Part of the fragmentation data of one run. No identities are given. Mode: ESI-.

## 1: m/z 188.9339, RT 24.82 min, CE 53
Major (> 30 %): 53.8426 60.2222 67.0984 68.9300 90.6748 106.5301 115.4140 123.5803.

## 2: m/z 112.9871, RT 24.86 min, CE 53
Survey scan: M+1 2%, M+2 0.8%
Major (> 30 %): 68.9957. Moderate (5–30 %): 50.0328 63.0048 110.9261.

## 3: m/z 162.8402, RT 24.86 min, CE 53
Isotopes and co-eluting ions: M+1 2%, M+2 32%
Major (> 30 %): 162.8402. Moderate (5–30 %): 50.8521 57.9053 72.5262 72.7647 104.3676 105.6368 113.0818.

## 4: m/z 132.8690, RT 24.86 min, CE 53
Major (> 30 %): 132.8693. Moderate (5–30 %): 50.5225 59.9620 65.8092 78.4621 87.7939.

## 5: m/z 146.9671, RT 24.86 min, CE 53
Major (> 30 %): 61.9883. Moderate (5–30 %): 89.0252. Minor (≤ 5 %): 87.9259 102.9500.

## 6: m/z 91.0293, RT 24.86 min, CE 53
Major (> 30 %): 81.5310 91.0296. Moderate (5–30 %): 75.7445 87.9398 88.2119.

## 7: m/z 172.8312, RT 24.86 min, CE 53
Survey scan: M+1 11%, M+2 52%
Major (> 30 %): 50.4752 55.2791 94.7642 172.8318.

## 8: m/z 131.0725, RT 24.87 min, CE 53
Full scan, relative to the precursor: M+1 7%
Major (> 30 %): 52.0035 53.3090 61.4211 61.6202 90.4107 91.0294 91.9761 118.6604.

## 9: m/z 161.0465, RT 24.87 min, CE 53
Major (> 30 %): 73.0297 100.9063 117.8740 121.8888 128.8811 149.8311.

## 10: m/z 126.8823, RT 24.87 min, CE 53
Major (> 30 %): 65.5289 82.9466 91.7361 96.3869. Moderate (5–30 %): 58.6688.

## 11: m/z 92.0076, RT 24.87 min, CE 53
Major (> 30 %): 68.6642 85.7394 90.0028.

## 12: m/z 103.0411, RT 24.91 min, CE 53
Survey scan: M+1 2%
Major (> 30 %): 57.0343 73.0297 86.9621 103.0413.

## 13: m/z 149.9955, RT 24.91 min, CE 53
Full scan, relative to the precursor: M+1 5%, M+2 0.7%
Major (> 30 %): 95.9324 106.8846 133.0966 149.9958.

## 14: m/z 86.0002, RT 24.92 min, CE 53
Major (> 30 %): 67.4843 67.5958 73.0914 76.8735 82.1793 86.0003. Moderate (5–30 %): 63.2735 66.4182.

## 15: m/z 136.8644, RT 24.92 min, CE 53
Major (> 30 %): 93.0353 136.8642. Moderate (5–30 %): 59.4639 77.2056 79.6765 106.3562.

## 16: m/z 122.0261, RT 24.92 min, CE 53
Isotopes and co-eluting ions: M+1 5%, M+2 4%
Major (> 30 %): 61.9881 79.0607 83.9769 94.0305.

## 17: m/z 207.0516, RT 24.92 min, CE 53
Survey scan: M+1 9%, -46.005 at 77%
Major (> 30 %): 50.5994 51.1942 52.6586 53.3312 73.4292 74.5405 77.7996 81.6249 84.8820 110.5512.

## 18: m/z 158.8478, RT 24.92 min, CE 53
Major (> 30 %): 57.3992 58.9739 69.1482.

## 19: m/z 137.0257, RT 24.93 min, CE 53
Major (> 30 %): 93.0355. Moderate (5–30 %): 68.0619 114.9186.

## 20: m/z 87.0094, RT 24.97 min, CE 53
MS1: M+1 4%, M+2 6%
Major (> 30 %): 87.0094. Moderate (5–30 %): 75.9792 78.0483.

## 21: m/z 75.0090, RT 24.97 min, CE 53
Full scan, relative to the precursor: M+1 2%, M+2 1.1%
Major (> 30 %): 75.0090. Moderate (5–30 %): 55.7920 58.9742.

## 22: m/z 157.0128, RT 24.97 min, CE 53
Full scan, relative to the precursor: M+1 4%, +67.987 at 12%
Major (> 30 %): 89.0252. Moderate (5–30 %): 71.3965 71.5768 90.1710 97.0175 121.9989.

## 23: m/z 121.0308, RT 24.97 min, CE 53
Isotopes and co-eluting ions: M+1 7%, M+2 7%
Major (> 30 %): 121.0310. Moderate (5–30 %): 55.1566 60.0073 65.4321 66.7002 68.7593 72.0901.

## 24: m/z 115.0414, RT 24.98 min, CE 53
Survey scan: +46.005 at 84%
Major (> 30 %): 53.7847 58.5915 73.1550.

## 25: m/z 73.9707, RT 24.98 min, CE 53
Major (> 30 %): 54.8301 57.9271 68.1872.

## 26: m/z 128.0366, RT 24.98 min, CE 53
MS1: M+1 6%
Major (> 30 %): 59.6663 63.4571 68.4607 70.7281 104.9789.

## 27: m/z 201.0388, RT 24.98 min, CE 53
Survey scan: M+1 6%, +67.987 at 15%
Major (> 30 %): 89.0252 96.6069. Moderate (5–30 %): 68.3724 99.3432 130.2629.

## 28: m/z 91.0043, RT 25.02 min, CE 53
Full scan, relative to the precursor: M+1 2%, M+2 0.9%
Major (> 30 %): 50.5924 51.7713 54.4505 63.5965 69.2030 74.0368.

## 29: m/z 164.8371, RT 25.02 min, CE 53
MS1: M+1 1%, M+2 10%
Major (> 30 %): 164.8372. Moderate (5–30 %): 50.9399 57.8693 72.7385 91.9730 118.8094 121.2109.

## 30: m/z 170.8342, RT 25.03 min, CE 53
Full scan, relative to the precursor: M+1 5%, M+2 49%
Major (> 30 %): 61.2004 71.6769 75.1796 170.8338.

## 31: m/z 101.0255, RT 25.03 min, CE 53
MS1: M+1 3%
Major (> 30 %): 50.4620 52.9883 56.6723 58.5045 60.4196 73.2464 90.9234.

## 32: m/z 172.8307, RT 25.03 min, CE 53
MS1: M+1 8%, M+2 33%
Major (> 30 %): 141.0447 172.8320. Moderate (5–30 %): 51.0668 89.0811.

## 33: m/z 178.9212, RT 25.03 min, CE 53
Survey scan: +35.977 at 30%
Major (> 30 %): 57.9754 68.5888 70.6464 76.6305 84.4413 109.7870 120.7528 122.8958 135.3334 147.8770.

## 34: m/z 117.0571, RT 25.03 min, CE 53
Major (> 30 %): 58.0644 71.0504 73.0294 99.9270.

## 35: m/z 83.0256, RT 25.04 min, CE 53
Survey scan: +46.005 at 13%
Major (> 30 %): 75.5542 83.0254.

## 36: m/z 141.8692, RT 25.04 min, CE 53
Major (> 30 %): 51.3101 75.1822 114.6197 116.6030.

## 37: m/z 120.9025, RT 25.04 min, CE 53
Major (> 30 %): 50.3885 52.9795 53.6395 64.8758 67.6482 71.3951 71.6336 77.2778 92.3531 100.6033.

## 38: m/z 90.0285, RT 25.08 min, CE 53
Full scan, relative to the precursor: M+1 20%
Major (> 30 %): 90.0285. Moderate (5–30 %): 67.8656 78.4115 83.5007. Minor (≤ 5 %): 66.4861 73.4025.

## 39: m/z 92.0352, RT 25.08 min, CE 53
Major (> 30 %): 92.0353. Moderate (5–30 %): 51.1818 51.3971 51.8519 53.4189 68.2993 88.6551.

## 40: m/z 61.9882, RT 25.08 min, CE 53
Major (> 30 %): 61.9883.

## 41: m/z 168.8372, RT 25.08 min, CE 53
Major (> 30 %): 60.4074 73.0780 75.5271 77.7876 95.9104 97.0265 102.3384 110.1694 115.3064 125.4115 161.5811.

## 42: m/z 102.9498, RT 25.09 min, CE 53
Major (> 30 %): 50.4424 55.1083 59.0138 59.7355 73.0299 87.2153 98.1914.

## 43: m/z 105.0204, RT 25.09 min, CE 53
Major (> 30 %): 50.4574 51.1199 57.0640 57.1099 57.7405 59.0136 69.6498 75.0694 76.7954 82.2297 83.5970 87.3105.

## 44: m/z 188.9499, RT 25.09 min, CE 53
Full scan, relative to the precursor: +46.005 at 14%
Major (> 30 %): 51.0075 52.9644 54.3831 55.7960 58.0953 67.6446 68.1173 71.8499 115.0120.

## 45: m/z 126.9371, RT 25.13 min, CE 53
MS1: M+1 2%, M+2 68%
Major (> 30 %): 59.2108 75.8708 79.6691 82.1209 82.9465 94.8569.

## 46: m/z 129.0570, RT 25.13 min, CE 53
Major (> 30 %): 51.4258 56.4728 84.9435 86.4573.

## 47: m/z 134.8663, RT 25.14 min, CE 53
Major (> 30 %): 134.8666. Moderate (5–30 %): 56.3870 68.1823 89.0252 90.1968.

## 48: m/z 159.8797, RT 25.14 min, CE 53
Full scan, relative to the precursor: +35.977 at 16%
Major (> 30 %): 56.4785 57.9753 61.1802 78.5987 104.3230 133.6824 159.8806.

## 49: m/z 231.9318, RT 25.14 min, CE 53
Major (> 30 %): 58.6247 65.7058 70.4642 71.7511 86.3868 123.0742 124.2039 148.4562 178.6252 198.9994.

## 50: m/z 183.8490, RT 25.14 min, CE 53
Major (> 30 %): 55.0574 57.9756 72.0274 112.0198.

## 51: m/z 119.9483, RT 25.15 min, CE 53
Major (> 30 %): 61.9884. Moderate (5–30 %): 52.9655 59.1361 63.0288 69.1738 74.1270.

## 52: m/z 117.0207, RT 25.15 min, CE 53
Major (> 30 %): 56.8934 57.9177 99.9268.

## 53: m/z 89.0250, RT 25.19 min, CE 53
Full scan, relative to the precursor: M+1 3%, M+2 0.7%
Major (> 30 %): 89.0250. Minor (≤ 5 %): 71.0138 87.0092.

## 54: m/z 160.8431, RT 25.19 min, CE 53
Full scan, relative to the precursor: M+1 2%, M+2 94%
Major (> 30 %): 160.8433. Moderate (5–30 %): 52.6172 61.4749 68.7003 74.2703 114.1849.

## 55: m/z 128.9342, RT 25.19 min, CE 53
Major (> 30 %): 51.2600 54.6361 62.4009 65.2796 84.1484 84.9439 107.8997.

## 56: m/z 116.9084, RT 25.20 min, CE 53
Major (> 30 %): 59.0139 73.0294 99.9269.

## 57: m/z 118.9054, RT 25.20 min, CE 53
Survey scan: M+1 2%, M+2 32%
Major (> 30 %): 62.9001 91.9736 116.0564.

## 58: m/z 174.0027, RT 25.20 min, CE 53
Major (> 30 %): 61.9883. Moderate (5–30 %): 58.6146 108.6523 110.8128 156.1372 158.2450.

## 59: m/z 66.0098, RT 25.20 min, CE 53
Major (> 30 %): 66.0098. Moderate (5–30 %): 54.0631 54.6181 56.8329.

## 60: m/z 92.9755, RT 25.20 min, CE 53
Major (> 30 %): 64.0064.

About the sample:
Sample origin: Rattus norvegicus
Acquired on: Thermo Q Exactive Orbitrap
Study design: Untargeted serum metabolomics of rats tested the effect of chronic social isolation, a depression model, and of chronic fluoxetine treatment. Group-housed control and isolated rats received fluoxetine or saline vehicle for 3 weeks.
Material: serum
Time: 3 weeks treatment
Health: control (group housed)
Dose: 15 mg/kg/day
Treatment: fluoxetine
Data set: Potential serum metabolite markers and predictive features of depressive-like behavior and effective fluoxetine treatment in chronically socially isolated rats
